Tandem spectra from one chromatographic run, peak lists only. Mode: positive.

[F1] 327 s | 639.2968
strong (>30%): 301.153 429.164 431.178 516.229
medium (5-30%): 430.167 413.168 639.299 329.147 302.156 432.181 401.168 303.168 636.353 517.237 328.140 222.112 637.365 209.127 289.155 288.142 303.133 166.086 180.101 498.221 204.101 371.158 124.075 414.174 223.108
weak (<5%): 321.144 637.282 330.151 331.164 621.289 353.149 287.142

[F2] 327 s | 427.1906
strong (>30%): 367.170 427.190 307.149 147.116 301.152 425.214 365.193
medium (5-30%): 303.169 139.036 243.147 305.170 225.071 247.128 368.175 105.068 308.152 109.100 161.130 412.321 95.083 133.100 368.231 302.163 119.085 165.127 81.068 141.091 126.091 166.086 369.175 135.115 300.159 117.054 180.100 165.049 117.071

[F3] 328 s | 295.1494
strong (>30%): 235.129 95.085 295.149 135.117 153.126
medium (5-30%): 107.085 175.108 93.069 123.078 151.112 109.101 67.053 236.129 105.068 237.112 123.116 81.070 121.099 81.033 133.100 96.086 91.052 110.069 155.104 233.112 136.120 119.084 97.063 108.080 83.048 71.048 207.081 173.098
weak (<5%): 111.081

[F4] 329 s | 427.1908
strong (>30%): 301.153 427.191 367.170 307.149
medium (5-30%): 147.115 365.192 139.036 425.211 302.157 225.071 303.167 247.129 305.168 273.159 273.217 408.272 368.173 109.101 180.099 308.152 390.261 243.145 95.086 161.131 412.319 165.126 368.231 372.251
weak (<5%): 91.056 148.118 166.087 119.086 105.069 143.083 137.058 133.100

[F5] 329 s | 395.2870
strong (>30%): 289.152 229.133 107.048 330.239
medium (5-30%): 175.111 290.154 393.208 273.184 377.276 166.086 180.102 245.187 70.064 335.143 163.073 133.100 124.074 271.143 147.078 81.069 135.078 95.083 149.131 155.070 93.069 230.133 360.255 337.160 152.073 161.093 120.077 119.083 126.092 255.176 261.161 393.253

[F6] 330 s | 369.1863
strong (>30%): 369.184 309.163 249.144 307.150 132.010 367.204 307.186
medium (5-30%): 149.131 121.100 308.161 107.086 247.128 93.069 262.162 367.173 81.070 167.142 165.125 95.085 109.100 147.115 117.070 219.116 251.077 111.081 310.169 131.016 119.086 247.165 79.053 134.004 146.026 322.182 91.055 86.007 161.132

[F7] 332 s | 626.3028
strong (>30%): 623.026
medium (5-30%): 624.028 606.275 468.211 465.202 345.142 626.303 541.004 301.154 624.287 482.222 320.146 588.267 500.234 623.345 608.291 299.137 318.131 590.279 429.165 464.215 622.026 289.152
weak (<5%): 481.196 469.214 546.255 540.004 607.283 559.016 414.181 288.146 466.200 287.136 589.280 483.214 423.190

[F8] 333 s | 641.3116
strong (>30%): 301.152 516.230 429.162 431.177
medium (5-30%): 517.234 302.156 430.167 329.146 413.169 641.310 639.297 432.183 303.132 583.267 498.218
weak (<5%): 371.159 401.170 518.234 523.248 223.106 330.151 328.141 411.151 257.128 579.270 638.339 289.151 288.142 581.292 273.158 343.162 621.290 166.085 433.188 456.213 339.153

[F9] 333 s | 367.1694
strong (>30%): 307.150 107.084 147.116 309.164 367.170 247.129
medium (5-30%): 109.100 165.127 119.085 348.288 249.143 247.166 307.183 365.193 308.160 149.133 123.114 81.070 95.085 148.116 225.148 108.085 105.069 248.131 301.153 305.166 125.093 187.110 111.080 308.191 133.100 110.101 265.075 84.081 365.227 117.071

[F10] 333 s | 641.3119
strong (>30%): 301.153 516.230 431.178 429.162
medium (5-30%): 302.155 517.233 583.267 329.146 432.181 430.165 641.308 639.292 303.165 413.166 303.131
weak (<5%): 229.141 498.220 401.170 523.249 328.139 414.172 289.153 180.101 584.273 371.158 518.237 638.380 581.281 288.144 89.058 463.230 273.158 257.127 639.371 521.270 603.272

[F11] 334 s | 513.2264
strong (>30%): 513.227 453.207 511.247 191.142 393.187 451.229
medium (5-30%): 454.214 333.165 391.206 173.130 133.100 131.085 147.115 166.086 145.098 301.152 83.049 331.183 119.084 273.147 124.075 452.227 180.103 161.129 109.064 126.092 105.069 107.085 510.233 394.184 450.220 117.069 390.192 510.299 189.121 327.175

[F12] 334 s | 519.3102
strong (>30%): 519.308 447.290
medium (5-30%): 517.304 448.293 301.155
weak (<5%): 166.085 133.085 119.084 387.235 503.321 185.132 159.115 121.100 261.145 107.084 449.294 135.116 459.288 463.185 516.339 124.074 201.125 180.101 344.166 516.268 197.101 191.065 148.121 131.086 171.115 95.086 262.151 393.202 206.086 278.149 504.309

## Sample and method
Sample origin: Homo sapiens
MS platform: maXis
Preparation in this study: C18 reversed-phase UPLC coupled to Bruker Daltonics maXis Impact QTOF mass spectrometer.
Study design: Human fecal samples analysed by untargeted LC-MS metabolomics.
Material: feces
Method: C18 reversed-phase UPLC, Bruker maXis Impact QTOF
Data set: ONR - Human- QTOF
